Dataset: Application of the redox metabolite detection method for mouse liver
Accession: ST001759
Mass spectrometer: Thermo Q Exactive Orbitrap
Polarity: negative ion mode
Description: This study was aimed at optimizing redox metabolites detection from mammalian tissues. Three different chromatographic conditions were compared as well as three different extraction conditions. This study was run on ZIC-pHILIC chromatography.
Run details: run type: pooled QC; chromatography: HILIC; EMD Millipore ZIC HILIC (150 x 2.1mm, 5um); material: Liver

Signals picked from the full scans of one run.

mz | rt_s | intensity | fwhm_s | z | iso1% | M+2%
122.991 | 232 | 6.4e6 | 22 | 1 | 7 | 18
231.990 | 232 | 3.4e6 | 21 | - | - | -
200.018 | 232 | 3.2e6 | 21 | - | - | -
107.991 | 232 | 1.6e6 | 21 | - | - | -
171.988 | 232 | 8.9e5 | 21 | - | - | -
151.981 | 232 | 6.7e5 | 25 | - | - | -
813.927 | 232 | 5.3e5 | 18 | - | - | -
257.959 | 232 | 5.0e5 | 13 | - | - | -
123.999 | 232 | 4.3e5 | 16 | - | - | -
111.994 | 232 | 4.3e5 | 10 | - | - | -
185.969 | 232 | 4.3e5 | 16 | - | - | -
154.996 | 232 | 3.2e5 | 16 | - | - | -
343.968 | 232 | 2.7e5 | 4 | - | - | -
173.007 | 232 | 2.7e5 | 13 | - | - | -
228.996 | 232 | 2.3e5 | 12 | - | - | -
235.977 | 232 | 1.9e5 | 6 | - | - | -
308.981 | 233 | 3.9e6 | 22 | 1 | 17 | -
394.992 | 233 | 2.1e6 | 22 | - | - | -
395.968 | 233 | 5.8e7 | 24 | - | - | -
260.992 | 233 | 3.2e6 | 21 | - | - | -
205.987 | 233 | 1.9e6 | 19 | - | - | -
395.000 | 233 | 1.0e6 | 18 | - | - | -
135.986 | 233 | 7.7e5 | 18 | - | - | -
321.985 | 233 | 7.7e5 | 22 | - | - | -
171.015 | 233 | 6.0e5 | 22 | - | - | -
258.004 | 233 | 5.3e5 | 6 | - | - | -
277.995 | 233 | 5.2e5 | 17 | - | - | -
106.996 | 233 | 4.5e5 | 19 | - | - | -
395.008 | 233 | 4.0e5 | 15 | - | - | -
177.979 | 233 | 3.8e5 | 22 | - | - | -
307.004 | 233 | 2.6e5 | 4 | - | - | -
257.873 | 233 | 2.5e5 | 15 | - | - | -
234.969 | 233 | 2.4e5 | 3 | - | - | -
394.760 | 233 | 2.1e5 | 15 | - | - | -
269.248 | 233 | 2.1e5 | 6 | - | - | -
87.996 | 233 | 2.0e5 | 10 | - | - | -
101.061 | 233 | 1.9e5 | 6 | - | - | -
350.975 | 235 | 1.2e7 | 21 | - | - | -
304.978 | 235 | 7.6e5 | 22 | - | - | -
175.010 | 235 | 5.0e5 | 24 | - | - | -
301.011 | 235 | 3.3e5 | 20 | - | - | -
124.987 | 235 | 3.2e5 | 24 | - | - | -
140.990 | 235 | 3.1e5 | 6 | - | - | -
257.970 | 236 | 1.3e6 | 6 | - | - | -
394.944 | 236 | 1.2e6 | 8 | - | - | -
394.931 | 237 | 4.7e5 | 4 | - | - | -
121.030 | 237 | 4.5e5 | 85 | - | - | -
103.040 | 240 | 3.8e5 | 15 | - | - | -
257.963 | 242 | 2.3e5 | 6 | - | - | -
75.009 | 245 | 2.4e5 | 15 | - | - | -
257.996 | 246 | 3.2e5 | 5 | - | - | -
135.971 | 248 | 8.1e5 | 41 | - | - | -
134.047 | 251 | 2.2e5 | 27 | - | - | -
94.981 | 252 | 3.0e6 | 47 | - | - | -
494.890 | 255 | 3.6e5 | 3 | 1 | 30 | -
91.022 | 257 | 1.0e6 | 15 | - | - | -
101.061 | 257 | 2.1e5 | 87 | - | - | -
218.103 | 258 | 2.2e5 | 21 | 1 | 13 | -
89.024 | 260 | 3.4e5 | 82 | - | - | -
265.148 | 263 | 3.4e5 | 154 | - | - | -
76.970 | 267 | 3.3e5 | 117 | - | - | -
362.993 | 270 | 2.2e6 | 21 | 1 | 16 | 4
275.013 | 270 | 2.0e6 | 21 | - | - | -
198.015 | 270 | 3.5e5 | 23 | - | - | -
758.971 | 270 | 3.2e5 | 24 | 1 | 41 | 20
245.015 | 270 | 2.1e5 | 20 | - | - | -
494.891 | 270 | 2.0e5 | 3 | - | - | -
91.022 | 272 | 1.0e6 | 9 | - | - | -
100.986 | 272 | 2.3e5 | 38 | - | - | -
229.016 | 272 | 2.2e5 | 20 | - | - | -
138.986 | 273 | 6.4e5 | 6 | - | - | -
276.017 | 273 | 2.4e5 | 21 | 1 | 9 | -
269.039 | 273 | 2.3e5 | 19 | 1 | 17 | -
272.002 | 275 | 7.2e5 | 20 | 1 | 15 | -
228.013 | 276 | 1.6e6 | 21 | - | - | -
94.981 | 276 | 3.0e6 | 15 | - | - | -
166.018 | 276 | 4.4e5 | 20 | 1 | 6 | -
181.051 | 278 | 2.1e5 | 20 | 1 | 14 | -
111.020 | 281 | 5.0e5 | 6 | - | - | -
129.019 | 283 | 2.2e5 | 47 | 1 | 8 | -
103.040 | 287 | 5.6e5 | 9 | - | - | -
95.980 | 289 | 2.0e5 | 179 | - | - | -
121.030 | 290 | 3.4e5 | 21 | - | - | -
111.020 | 293 | 1.6e6 | 15 | 1 | 5 | -
89.024 | 293 | 1.3e6 | 6 | - | - | -
135.971 | 293 | 1.0e6 | 51 | - | - | -
164.072 | 293 | 9.7e5 | 20 | 1 | 11 | -
103.040 | 293 | 7.2e5 | 8 | 1 | 4 | -
306.058 | 293 | 5.2e5 | 17 | 1 | 10 | -
243.062 | 293 | 2.9e5 | 17 | - | - | -
265.044 | 293 | 2.0e5 | 18 | 1 | 12 | -
293.176 | 293 | 1.9e5 | 226 | - | - | -
94.981 | 295 | 3.1e6 | 17 | - | - | -
91.022 | 295 | 1.1e6 | 29 | - | - | -
89.024 | 301 | 1.3e7 | 6 | - | - | -
94.981 | 305 | 2.8e6 | 6 | - | - | -
89.024 | 308 | 2.7e7 | 9 | - | - | -
91.022 | 308 | 1.0e6 | 30 | - | - | -
94.981 | 310 | 2.9e6 | 8 | - | - | -
394.966 | 311 | 1.4e7 | 5 | 1 | 15 | 1
187.042 | 311 | 4.0e6 | 14 | 1 | 7 | 1
186.046 | 311 | 1.1e6 | 12 | 1 | 6 | 24
115.076 | 311 | 4.0e5 | 35 | - | - | -
138.986 | 311 | 3.9e5 | 23 | 1 | 6 | -
790.942 | 311 | 2.9e5 | 5 | - | - | -
221.012 | 311 | 2.7e5 | 6 | 1 | 7 | -
166.054 | 311 | 2.6e5 | 244 | - | - | -
91.029 | 311 | 2.1e5 | 23 | - | - | -
397.964 | 311 | 2.0e5 | 4 | - | - | -
129.019 | 313 | 2.0e5 | 21 | - | - | -
89.024 | 314 | 3.0e7 | 11 | 1 | 3 | -
89.027 | 316 | 2.5e5 | 12 | - | - | -
135.031 | 317 | 4.3e5 | 21 | - | - | -
100.986 | 320 | 2.5e5 | 50 | - | - | -
89.024 | 322 | 2.4e7 | 8 | 1 | 0 | -
130.087 | 323 | 8.7e5 | 8 | - | - | -
121.030 | 323 | 3.4e5 | 41 | - | - | -
146.966 | 328 | 1.8e5 | 24 | - | - | -
364.991 | 329 | 8.9e5 | 24 | 1 | 16 | 2
274.000 | 329 | 2.6e5 | 27 | - | - | -
130.087 | 332 | 1.7e6 | 14 | - | - | -
128.035 | 344 | 4.2e5 | 11 | - | - | -
91.022 | 346 | 9.2e5 | 14 | - | - | -
394.966 | 347 | 3.0e7 | 3 | 1 | 16 | 8
257.982 | 347 | 4.0e6 | 3 | 1 | 12 | 11
94.981 | 347 | 2.8e6 | 12 | - | - | -
306.985 | 347 | 2.4e6 | 3 | 1 | 10 | 8
153.997 | 347 | 1.6e6 | 6 | 1 | 6 | 5
138.986 | 347 | 4.8e5 | 6 | - | - | -
169.992 | 347 | 4.4e5 | 6 | - | - | -
426.938 | 347 | 3.9e5 | 3 | - | - | -
229.987 | 347 | 3.8e5 | 3 | - | - | -
152.989 | 347 | 3.7e5 | 6 | - | - | -
416.947 | 347 | 2.7e5 | 3 | 1 | 19 | 12
260.993 | 347 | 2.0e5 | 3 | - | - | -
91.022 | 352 | 1.0e6 | 8 | - | - | -
289.056 | 353 | 2.1e5 | 22 | - | - | -
268.077 | 353 | 2.2e5 | 18 | - | - | -
135.031 | 355 | 6.8e5 | 21 | 1 | 6 | -
129.019 | 355 | 3.6e5 | 23 | - | - | -
306.985 | 356 | 6.1e5 | 5 | 1 | 13 | 9
267.073 | 358 | 2.0e6 | 20 | - | - | -
130.087 | 358 | 8.9e5 | 9 | - | - | -
91.022 | 359 | 9.6e5 | 15 | - | - | -
76.970 | 359 | 2.7e5 | 142 | - | - | -
94.981 | 362 | 2.8e6 | 17 | - | - | -
129.019 | 362 | 6.1e5 | 7 | - | - | -
100.986 | 362 | 2.3e5 | 77 | - | - | -
116.072 | 365 | 2.2e5 | 20 | - | - | -
173.009 | 367 | 2.5e5 | 24 | - | - | -
187.072 | 368 | 6.7e5 | 18 | 1 | 8 | -
129.019 | 368 | 6.1e5 | 11 | - | - | -
142.999 | 368 | 2.0e5 | 15 | - | - | -
124.991 | 370 | 3.7e5 | 11 | - | - | -
203.083 | 370 | 2.9e5 | 21 | - | - | -
91.022 | 374 | 9.4e5 | 9 | - | - | -
115.076 | 374 | 4.1e5 | 47 | - | - | -
187.025 | 376 | 8.5e5 | 21 | - | - | -
254.015 | 376 | 4.3e5 | 39 | 1 | 9 | -
394.965 | 377 | 6.9e6 | 3 | 1 | 15 | 8
257.981 | 377 | 8.7e5 | 5 | 1 | 11 | 15
306.985 | 377 | 5.0e5 | 3 | 1 | 10 | 9
94.981 | 377 | 2.8e6 | 12 | - | - | -
91.022 | 382 | 1.0e6 | 18 | - | - | -
394.965 | 385 | 3.8e6 | 4 | 1 | 16 | 8
306.985 | 385 | 2.6e5 | 4 | 1 | 13 | 9
257.981 | 386 | 4.6e5 | 5 | 1 | 11 | 15
121.030 | 388 | 3.7e5 | 14 | - | - | -
129.019 | 391 | 8.6e5 | 18 | - | - | -
394.965 | 394 | 3.7e6 | 3 | 1 | 16 | 8
257.981 | 394 | 2.9e5 | 3 | 1 | 13 | 19
306.985 | 394 | 2.8e5 | 3 | 1 | 12 | -
89.024 | 396 | 6.2e5 | 6 | - | - | -
129.019 | 397 | 9.8e5 | 12 | - | - | -
394.965 | 400 | 3.2e6 | 6 | 1 | 16 | 8
257.981 | 400 | 3.5e5 | 5 | 1 | 13 | 11
306.985 | 400 | 2.1e5 | 6 | 1 | 15 | 11
163.061 | 400 | 2.0e5 | 23 | - | - | -
191.020 | 402 | 9.7e5 | 27 | - | - | -
89.024 | 402 | 6.0e5 | 8 | - | - | -
121.030 | 405 | 3.2e5 | 29 | - | - | -
394.966 | 409 | 4.3e6 | 3 | 1 | 14 | 8
151.026 | 409 | 2.8e6 | 21 | 1 | 6 | -
257.981 | 409 | 3.8e5 | 3 | 1 | 12 | 13
306.985 | 409 | 3.1e5 | 3 | 1 | 9 | 5
100.986 | 412 | 2.3e5 | 6 | - | - | -
116.072 | 414 | 3.6e5 | 6 | - | - | -
394.965 | 415 | 7.3e6 | 3 | 1 | 16 | 8
89.024 | 415 | 6.4e5 | 21 | - | - | -
257.981 | 415 | 6.4e5 | 3 | 1 | 15 | 16
306.985 | 415 | 4.7e5 | 3 | 1 | 12 | 12
279.233 | 419 | 4.5e5 | 3 | 1 | 19 | -
257.981 | 423 | 3.5e5 | 4 | 1 | 11 | 9
115.076 | 424 | 3.7e5 | 14 | - | - | -
91.022 | 426 | 9.7e5 | 30 | - | - | -
116.072 | 426 | 7.2e5 | 12 | 1 | 7 | -
394.966 | 429 | 1.8e7 | 3 | 1 | 16 | 8
257.982 | 429 | 1.7e6 | 3 | 1 | 13 | 13
306.985 | 429 | 1.2e6 | 3 | 1 | 12 | 6
135.971 | 429 | 1.2e6 | 136 | 1 | 2 | -
